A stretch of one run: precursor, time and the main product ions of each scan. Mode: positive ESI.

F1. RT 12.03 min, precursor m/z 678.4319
mz | Height
184.073 | 1000
660.425 | 475
644.423 | 221
637.300 | 41
532.800 | 37
538.316 | 32

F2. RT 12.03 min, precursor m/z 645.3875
mz | Height
184.073 | 1000
627.474 | 388
351.251 | 56
308.226 | 49
474.695 | 48
320.993 | 45
284.777 | 39
104.107 | 35

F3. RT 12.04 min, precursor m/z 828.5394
mz | Height
828.539 | 1000
810.529 | 413
184.073 | 200
794.534 | 133
792.518 | 41
728.450 | 15
688.420 | 13

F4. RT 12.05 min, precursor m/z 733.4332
mz | Height
184.073 | 1000
733.433 | 724
715.432 | 113
724.442 | 85
185.077 | 80
599.370 | 69
723.851 | 61
104.107 | 43
64.930 | 41

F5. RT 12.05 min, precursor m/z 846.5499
mz | Height
184.074 | 1000
846.550 | 599
828.539 | 316
812.544 | 199
794.534 | 197
810.529 | 147
792.520 | 38

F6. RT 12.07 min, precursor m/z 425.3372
mz | Height
408.311 | 1000
222.113 | 758
278.175 | 556
296.186 | 322
334.240 | 295
240.122 | 260
269.260 | 34
289.220 | 31

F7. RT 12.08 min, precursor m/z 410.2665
mz | Height
393.240 | 1000
71.025 | 905
113.919 | 61
118.095 | 58

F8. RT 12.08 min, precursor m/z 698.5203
mz | Height
184.073 | 1000
629.479 | 535
351.254 | 409
545.382 | 360
611.467 | 308
277.217 | 184
505.354 | 182
227.129 | 169
529.391 | 167
229.144 | 155
689.426 | 90
645.470 | 89
515.372 | 85
627.463 | 85
269.176 | 84
527.373 | 81
563.390 | 68
335.261 | 60
674.432 | 56
663.472 | 50
328.901 | 48
459.008 | 46
386.964 | 44
100.022 | 43
124.037 | 41
121.977 | 39
78.980 | 34

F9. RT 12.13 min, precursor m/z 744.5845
mz | Height
744.581 | 1000
184.073 | 183
735.465 | 23
726.451 | 22
735.972 | 17
199.938 | 13
250.015 | 12
258.941 | 11

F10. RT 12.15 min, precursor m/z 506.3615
mz | Height
488.350 | 1000
506.357 | 695
184.073 | 378
408.385 | 331
152.131 | 110
390.372 | 50
151.123 | 45
197.130 | 34
415.772 | 34
264.269 | 32

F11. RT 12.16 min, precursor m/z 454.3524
mz | Height
437.327 | 1000
259.242 | 728
419.255 | 341
133.086 | 197
339.290 | 109
331.262 | 102
184.073 | 41

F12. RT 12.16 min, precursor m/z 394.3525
mz | Height
195.123 | 1000
377.326 | 778
155.010 | 532
240.241 | 80
156.014 | 66
239.239 | 40
305.114 | 36
210.243 | 36
96.918 | 32

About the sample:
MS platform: Q Exactive
This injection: run type: standard; material: lipid standard mix
Study: MetaboLights MTBLS378 - GNPS FDR-controlled metabolite annotation for high-resolution imaging mass spectrometry imaging MS (LC-MS assay)
Tags: GNPS Metabolomics MetaboLights
MassIVE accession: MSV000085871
